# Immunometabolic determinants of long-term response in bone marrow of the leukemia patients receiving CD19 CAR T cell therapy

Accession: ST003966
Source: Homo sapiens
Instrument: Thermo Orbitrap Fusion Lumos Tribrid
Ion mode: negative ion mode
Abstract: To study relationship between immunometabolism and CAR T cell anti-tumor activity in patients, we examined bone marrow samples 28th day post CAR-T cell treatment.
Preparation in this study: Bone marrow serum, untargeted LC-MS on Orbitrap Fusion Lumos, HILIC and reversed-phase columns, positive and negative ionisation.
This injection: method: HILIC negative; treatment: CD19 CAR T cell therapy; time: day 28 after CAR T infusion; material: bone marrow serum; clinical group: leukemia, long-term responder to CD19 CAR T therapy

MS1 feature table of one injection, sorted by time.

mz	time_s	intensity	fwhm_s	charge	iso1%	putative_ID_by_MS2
283.2643	3	2.1e7	5	1	20
255.2330	3	1.7e7	4	1	17
119.0169	5	1.4e6	48	-	-
141.0169	6	2.7e6	48	-	-
112.9858	8	9.8e6	2	-	-
116.9287	8	5.6e6	2	-	-
89.0244	18	3.6e6	12	-	-	C3H5O3-
116.9287	20	6.7e6	2	-	-
112.9858	27	1.2e7	2	-	-
89.0244	29	3.8e6	16	-	-	C3H5O3-
112.9856	36	1.2e7	17	-	-
116.9287	38	7.0e6	2	-	-
298.9429	43	3.5e7	3	1	4
293.1759	43	4.2e6	48	-	-	C17H25O4-
112.9857	44	1.1e7	2	-	-
244.9082	44	1.0e7	3	1	8
116.9285	44	8.1e6	4	1	1
248.9022	44	3.2e6	3	1	8
509.3307	45	3.6e6	3	1	33
310.8383	45	3.1e6	3	1	7
266.8885	45	2.6e6	3	1	7
220.9413	45	2.4e6	3	1	7	C7H3Cl2O4-
264.8907	45	2.0e6	3	-	-
259.0280	45	1.7e6	3	1	11	C10H11O6S-
308.8404	45	1.5e6	3	-	-	C7H3Br2O4-
112.9857	47	1.1e7	2	-	-
218.9965	47	5.4e6	3	1	8	C7H7O6S-
229.0535	47	3.8e7	2	1	11	C10H13O4S-
203.0015	48	2.4e8	3	1	7	C7H7O5S-
204.9806	48	9.8e6	4	1	7
123.0449	48	8.3e6	3	1	7	C7H7O2-
435.9571	48	1.9e6	2	-	-
188.9860	49	1.2e8	3	1	7	C6H5O5S-
109.0293	49	5.5e6	4	1	7	C6H5O2-
213.0223	49	3.8e6	2	-	-	C9H9O4S-
287.0228	49	2.2e6	3	1	11
421.2265	49	1.4e6	2	-	-	C20H37O7S-
116.9284	50	5.3e6	6	-	-
201.0227	50	4.8e6	2	-	-
230.9967	50	1.7e6	10	1	9	C8H7O6S-
473.2827	50	6.3e6	2	1	33	C28H42O4P-
187.0069	51	9.5e8	3	1	7	C7H7O4S-
107.0502	51	2.3e7	3	1	8	C7H7O-
79.9573	51	9.1e6	2	-	-
507.3511	51	4.9e6	2	1	32
397.0035	51	4.1e6	2	1	17	C14H14NaO8S2-
179.8827	51	3.1e6	4	-	-
375.0215	51	2.7e6	2	1	14	C14H15O8S2-
243.0332	51	2.1e6	2	1	10
266.9638	51	1.8e6	2	-	-
172.9914	51	9.4e7	2	1	7
505.3361	51	1.7e7	2	1	31
465.3047	51	9.6e6	2	1	28
93.0346	51	4.3e6	2	-	-
265.1478	51	3.1e6	2	-	-
123.0451	51	2.2e6	7	-	-	C7H7O2-
233.0125	52	1.6e6	2	-	-
153.0193	53	6.5e6	2	1	7
479.2839	53	5.5e6	2	1	27
89.0246	53	2.8e6	4	-	-	C3H5O3-
217.0175	53	1.1e7	2	1	8	C8H9O5S-
157.9009	53	1.7e6	4	-	-
245.0488	54	2.2e7	3	1	11	C10H13O5S-
250.1448	54	2.4e6	2	1	15
165.0408	54	1.9e6	5	-	-
367.2642	54	1.9e6	2	-	-
351.1636	54	1.6e6	2	-	-
112.9859	55	9.6e6	2	-	-
339.1999	56	2.1e7	3	1	21
313.0786	56	2.5e6	2	1	20
325.1844	56	3.9e7	3	1	19	C18H29O3S-
427.2161	56	2.7e7	2	1	23
395.1898	56	1.7e7	2	1	22
381.3739	56	5.9e6	3	-	-
395.3895	56	4.3e6	2	-	-
393.3740	56	3.8e6	2	-	-
311.1687	57	5.3e7	3	1	19	C17H27O3S-
353.3427	57	9.5e6	3	-	-
374.2449	57	8.0e6	2	-	-
391.3584	57	4.2e6	2	-	-
389.3427	57	2.7e6	2	-	-
379.3582	57	2.5e6	2	1	34
377.3425	57	2.4e6	3	1	35
367.1585	57	3.5e8	2	1	22
239.0596	57	2.3e8	2	-	-
223.0283	57	1.9e8	2	-	-
240.0598	57	3.3e7	2	-	-
297.1530	57	3.2e7	2	1	16	C16H25O3S-
224.0282	57	2.5e7	2	1	10
241.0565	57	2.3e7	2	-	-
225.0252	57	1.9e7	2	-	-
311.2957	57	9.6e6	2	1	22
365.3427	57	8.9e6	2	1	23
337.3113	57	7.4e6	2	-	-
433.3690	57	6.0e6	3	1	24
435.3846	57	4.4e6	3	1	26
359.2959	57	3.9e6	2	-	-
351.3270	57	3.8e6	2	1	20
363.3273	57	3.4e6	2	-	-
431.3534	57	3.1e6	3	1	26
393.2781	57	3.0e6	3	1	23
339.3270	57	1.9e6	2	-	-
417.3225	58	1.0e8	2	1	24	C23H45O6-
309.2800	58	7.0e7	2	1	22
331.2644	58	4.2e7	2	1	24
423.3847	58	7.5e6	3	1	31
333.2800	58	6.5e6	2	-	-
397.3326	58	5.1e6	2	1	27
407.3535	58	5.0e6	4	1	32
293.2487	58	4.7e6	2	-	-
641.5715	58	4.5e6	2	-	-
357.2800	58	3.3e6	2	-	-
419.3535	58	3.0e6	4	1	32
335.2958	58	2.9e6	2	-	-
425.4005	58	2.7e6	2	-	-
400.3071	58	1.5e6	3	-	-
281.2483	58	1.5e9	3	1	20
327.2331	58	1.7e8	2	1	23	FA 22:6, C22H32O2 [M-H]-
283.2638	58	1.7e8	2	1	21
369.1741	58	1.6e8	3	1	22
303.2330	58	1.5e8	2	1	22	FA 20:4, C20H32O2 [M-H]-
329.2487	58	6.1e7	2	1	25	C22H34O2 [M-H]-
305.2487	58	5.3e7	2	1	19
307.2644	58	3.3e7	2	1	22
411.3847	58	3.2e7	2	1	30
397.3689	58	2.7e7	2	1	26
415.3070	58	1.6e7	3	1	26
409.3691	58	1.5e7	3	1	22
639.5580	58	1.4e7	2	1	39
421.3691	58	1.0e7	2	1	26
295.2643	58	6.3e6	2	1	22
427.3796	58	4.6e6	2	1	35
637.5424	58	4.1e6	2	1	44
70.3132	58	2.8e6	2	-	-
70.3120	58	2.0e6	2	-	-
405.3378	58	1.5e6	3	-	-
279.2332	59	7.5e8	2	1	19
389.2910	59	7.7e7	3	1	23
301.2174	59	1.1e7	2	1	19
611.5266	59	1.1e7	2	1	40
267.2330	59	6.4e6	3	1	21
269.2487	59	6.2e6	2	1	17
395.3533	59	5.2e6	2	1	22
413.3642	59	5.0e6	2	-	-
609.5109	59	5.0e6	2	-	-
435.3483	59	3.5e6	6	1	29
383.3532	59	2.6e6	3	-	-
585.5109	59	2.2e6	2	-	-
178.2958	59	1.9e6	3	-	-
635.5267	59	1.7e6	2	-	-
413.2912	59	1.6e6	2	-	-
393.3375	59	1.5e6	3	-	-
255.2329	59	2.0e8	2	1	17
277.2176	59	7.7e7	2	1	20
253.2174	59	7.6e7	2	1	18
251.0960	59	2.5e7	3	1	10
441.3953	59	1.7e7	2	-	-
397.2056	59	1.5e7	2	1	23
439.3797	59	6.8e6	2	1	32
437.3641	59	5.5e6	5	1	35
561.4882	59	4.4e6	3	1	37
365.2465	59	3.0e6	3	1	23
241.2173	59	2.6e6	4	-	-
431.3019	59	2.5e6	2	-	-
311.2594	59	2.2e6	2	-	-
355.2855	59	2.1e6	3	-	-
275.2018	59	1.8e6	2	-	-
353.2697	59	1.6e6	2	-	-
325.2750	59	1.6e6	3	-	-
339.2542	59	1.5e6	2	-	-
341.2698	59	1.4e6	2	-	-
557.4577	60	5.3e7	2	1	37	C36H61O4-
212.0022	60	3.0e7	5	1	7	C8H6NO4S-
559.4727	60	1.9e7	2	1	36
495.4057	60	1.9e7	2	1	30	C30H55O5-
583.2570	60	1.8e7	2	-	-
227.2017	60	1.8e7	2	1	14
577.4837	60	1.5e7	3	1	36
116.9285	60	1.0e7	9	-	-
225.1861	60	6.9e6	2	1	15
295.2279	60	6.1e6	4	1	18
503.4108	60	5.0e6	3	1	35
313.2387	60	4.8e6	2	-	-
223.1704	60	4.2e6	2	-	-
551.4682	60	4.0e6	4	1	43
531.4422	60	3.6e6	2	-	-
451.3797	60	3.5e6	4	1	36
505.4263	60	2.4e6	2	-	-
337.2385	60	2.2e6	5	-	-
533.4573	60	2.1e6	2	-	-
227.9973	60	2.1e6	9	-	-	C8H6NO5S-
79.9573	60	2.0e6	5	-	-
453.3953	60	1.7e6	3	-	-
461.3643	60	1.4e6	3	-	-
575.4683	61	3.2e7	3	1	39	C36H63O5-
269.1312	61	2.7e7	2	1	16	C14H22O3P-
549.4530	61	1.4e7	2	1	39	C34H61O5-
555.4422	61	8.9e6	2	1	38
449.3640	61	8.9e6	4	1	29
501.3954	61	5.6e6	2	1	39
199.1704	61	4.6e6	2	-	-
529.4266	61	3.7e6	2	1	42
475.3794	61	3.0e6	3	1	34
579.4984	61	2.5e6	3	1	38
433.3329	61	2.5e6	4	1	27
477.3953	61	2.2e6	2	-	-
479.3744	61	2.2e6	2	-	-
573.4530	61	2.1e7	2	1	38	C36H61O5-
447.3484	61	1.2e7	3	1	32	C28H47O4-
319.2280	61	1.0e7	2	1	22
425.3642	61	9.9e6	2	1	27
493.3902	61	7.1e6	4	1	35
521.4213	61	5.8e6	4	1	33
473.3640	61	3.8e6	3	1	34
423.3485	61	3.5e6	4	1	27
571.4374	61	3.4e6	2	1	40
411.3485	61	3.3e6	3	1	28
547.4373	61	2.9e6	4	1	40
343.2279	61	2.5e6	3	-	-
257.2122	61	1.9e6	2	-	-
197.1547	61	1.6e6	2	-	-
593.4792	62	5.0e7	2	1	40	C36H65O6-
595.4945	62	3.9e7	2	1	40	C36H67O6-
445.3328	62	1.8e7	2	1	28
539.4320	62	1.7e7	2	1	35	C32H59O6-
467.3745	62	1.5e7	2	1	30	C28H51O5-
465.3588	62	1.1e7	2	1	30	C28H49O5-
297.2435	62	1.1e7	5	1	19	C18H33O3-
158.9391	62	1.0e7	7	-	-
519.4057	62	7.0e6	3	1	33
491.3746	62	6.2e6	2	1	36
299.2592	62	6.0e6	2	1	20
517.3901	62	5.6e6	2	1	38
439.3434	62	5.3e6	3	1	29
421.3329	62	4.2e6	2	-	-
451.3433	62	3.8e6	3	1	24
569.4788	62	3.8e6	2	-	-
419.3171	62	3.0e6	2	1	31
589.4483	62	2.7e6	2	1	44
453.3590	62	2.2e6	3	-	-
443.3172	62	2.0e6	2	-	-
545.4215	62	1.9e6	3	-	-
449.3277	62	1.8e6	2	-	-
195.1390	62	1.4e6	2	-	-
252.0448	62	9.7e7	2	1	11	C10H10N3O3S-
591.4639	62	1.7e7	2	1	39	C36H63O6-
537.4163	62	1.0e7	2	1	32
463.3434	62	9.8e6	3	1	28	C28H47O5-
391.2856	62	8.6e6	2	-	-
511.4005	62	7.1e6	2	-	-
437.3276	62	5.8e6	3	1	25
567.4633	62	5.3e6	2	1	39
365.2698	62	4.9e6	4	-	-
489.3589	62	4.8e6	2	1	37
144.0455	62	4.4e6	2	1	7
509.3849	62	3.3e6	2	1	35
461.3278	62	3.3e6	2	1	42
565.4476	62	3.2e6	2	1	34
435.3120	62	3.1e6	2	-	-
393.3013	62	2.6e6	2	-	-
535.4007	62	2.6e6	2	1	31
327.2906	62	2.1e6	2	-	-
481.3539	62	2.0e6	2	1	35
389.2697	62	1.9e6	2	-	-
533.3851	62	1.8e6	2	-	-
409.2964	62	1.8e6	2	-	-
609.4742	62	1.8e6	2	1	38
479.3381	62	1.8e6	2	-	-
515.3747	62	1.7e6	2	-	-
425.3279	62	1.6e6	3	-	-
411.3120	62	1.5e6	2	-	-
315.2542	62	1.5e6	2	-	-
507.3692	62	1.5e6	2	-	-
417.3017	62	1.5e6	2	-	-
294.0554	63	3.6e7	2	-	-
293.1760	63	1.2e7	2	1	20
271.2278	63	9.6e6	2	1	16	C16H31O3-
236.1055	63	4.0e6	2	-	-
221.1547	63	3.3e6	2	-	-
311.2230	63	3.2e6	2	-	-
241.1810	63	2.6e6	2	-	-
483.3694	63	2.5e6	2	1	29
309.1710	63	2.0e6	2	-	-
239.1653	63	1.6e6	2	-	-
157.9010	65	3.3e6	4	-	-
89.0244	65	4.4e6	17	1	4	C3H5O3-
100.9336	65	2.8e6	10	-	-
130.9442	65	1.7e6	10	-	-
112.9857	68	8.5e6	2	-	-
271.2279	68	2.0e6	5	1	15	C16H31O3-
295.0586	69	3.9e6	4	1	9
582.3782	71	2.4e6	5	1	31	LPC 18:0, C26H54NO7P [M+CH3COO]-
554.3466	72	6.8e6	3	1	25
480.3099	72	2.3e6	3	1	23
580.3625	72	1.5e6	5	1	32	C28H55NO9P-
254.9816	73	8.9e6	3	1	6	C6H7O9S-
139.0070	73	3.2e6	5	1	3
297.2434	74	2.9e6	4	1	22
283.2642	75	1.1e7	16	1	20
271.2279	75	1.7e6	5	1	17
495.4059	76	2.1e6	4	1	34	C30H55O5-
559.4725	76	1.8e6	5	1	41
383.1535	77	6.1e6	3	1	23
557.4578	77	6.0e6	5	1	40
158.0612	77	2.6e6	7	1	11
238.0775	77	8.8e6	4	2	22
555.4423	77	1.7e6	5	1	37
112.9856	78	1.6e7	40	-	-
583.2569	78	8.4e6	2	1	39
575.4685	79	5.4e6	6	1	39	C36H63O5-
425.3642	79	2.9e6	3	1	29	C26H49O4-
573.4531	79	6.3e6	5	1	40	C36H61O5-
549.4530	79	3.0e6	5	1	37	C34H61O5-
577.4836	79	2.5e6	7	1	39
449.3640	79	2.4e6	5	1	30
539.4321	80	5.2e6	4	1	38	C32H59O6-
493.3902	80	2.4e6	7	1	33	C30H53O5-
421.3329	80	1.7e6	3	1	29
473.3640	80	1.4e6	5	1	38
294.0554	80	1.4e8	3	1	12
593.4793	80	1.8e7	5	1	38	C36H65O6-
198.0231	80	6.1e6	3	1	9	C8H8NO3S-
447.3484	80	3.9e6	4	1	36
521.4213	80	1.7e6	6	1	38
439.3434	80	1.5e6	8	-	-
357.0512	81	1.5e7	4	1	11
413.2008	81	1.3e7	3	1	23
595.4946	81	1.2e7	5	1	37	C36H67O6-
467.3745	81	9.1e6	3	1	30
445.3328	81	7.3e6	3	1	27
465.3589	81	4.3e6	6	1	29
391.2856	81	3.1e6	4	1	26	C24H39O4-
385.1692	81	1.8e6	5	1	23
591.4640	81	6.3e6	5	1	40	C36H63O6-
463.3435	81	3.1e6	7	1	31	C28H47O5-
519.4058	81	2.9e6	6	1	36	C32H55O5-
491.3746	81	2.7e6	6	1	30	C30H51O5-
517.3901	81	2.3e6	6	1	36
437.3277	81	1.9e6	5	1	30
365.2698	82	2.5e6	3	1	22
227.9973	82	2.0e6	4	1	7
656.4756	82	1.6e6	4	1	43
567.4635	82	1.5e6	6	1	44
293.1760	83	6.6e6	6	1	18
429.1956	83	2.9e6	3	1	21	C21H33O7S-
511.4007	83	2.3e6	5	1	30	C30H55O6-
236.1055	83	1.8e6	5	-	-
356.1716	83	1.8e6	3	1	20
165.0921	84	3.8e6	2	1	10	C10H13O2-
341.2699	84	2.1e6	3	1	23	C20H37O4-
238.0775	84	1.9e7	3	2	23
537.4164	84	1.1e7	4	1	34
289.0388	84	4.7e6	6	1	11	C11H13O7S-
455.2478	84	2.8e6	4	1	23
171.0122	84	2.3e6	2	-	-
339.2542	84	2.2e6	4	1	23
489.3589	84	2.1e6	7	1	33
351.2543	84	2.0e6	3	1	18
297.2436	84	1.7e6	3	1	18
193.0904	84	1.7e6	3	-	-
325.2386	84	1.4e6	4	1	21
313.2386	85	5.6e6	2	1	18
182.0459	85	5.5e6	3	1	8
535.4008	85	2.5e6	3	1	38
483.3695	85	2.1e6	3	1	36
171.1027	85	2.0e6	4	1	9
509.3850	85	1.9e6	5	1	34
481.3539	85	1.7e6	3	1	31
441.3590	85	1.6e6	3	1	30
299.2592	85	1.6e6	2	1	18
311.2229	85	7.1e6	4	1	17
271.2279	85	5.6e6	3	1	18	C16H31O3-
241.1810	85	3.8e6	2	1	14	C14H25O3-
385.2386	85	2.7e6	2	1	24
239.1653	85	2.1e6	2	-	-
243.1965	85	1.9e6	2	-	-
215.1652	85	1.6e6	7	1	10
431.3170	86	3.5e6	3	1	29
188.0717	86	3.5e6	2	1	13	C11H10NO2-
389.2700	86	2.0e6	3	1	28
254.0605	86	1.8e6	2	-	-
298.0868	86	1.8e6	2	-	-
427.2163	88	1.8e6	5	1	22
161.9136	88	1.8e6	5	-	-
242.1762	90	1.4e6	8	1	14	C13H24NO3-
179.0575	91	4.7e6	3	1	7
309.2073	91	2.0e6	12	1	20
129.0308	94	1.5e6	4	-	-	C4H5N2O3-
389.2700	95	2.0e6	4	1	27
187.1340	96	2.0e6	5	1	12	C10H19O3-
391.2855	97	9.8e6	4	1	25	C24H39O4-
174.0560	100	1.5e6	8	1	11	C10H8NO2-
310.0504	105	7.9e6	8	1	12	C12H12N3O5S-
257.1758	105	2.8e6	9	1	15
144.0455	108	5.0e6	25	1	9	C9H6NO-
116.9287	112	1.2e7	2	-	-
116.9285	114	1.3e7	21	-	-
112.9856	114	1.1e7	6	-	-
121.0295	115	1.8e6	49	1	10
165.0557	116	2.0e6	7	1	9	C9H9O3-
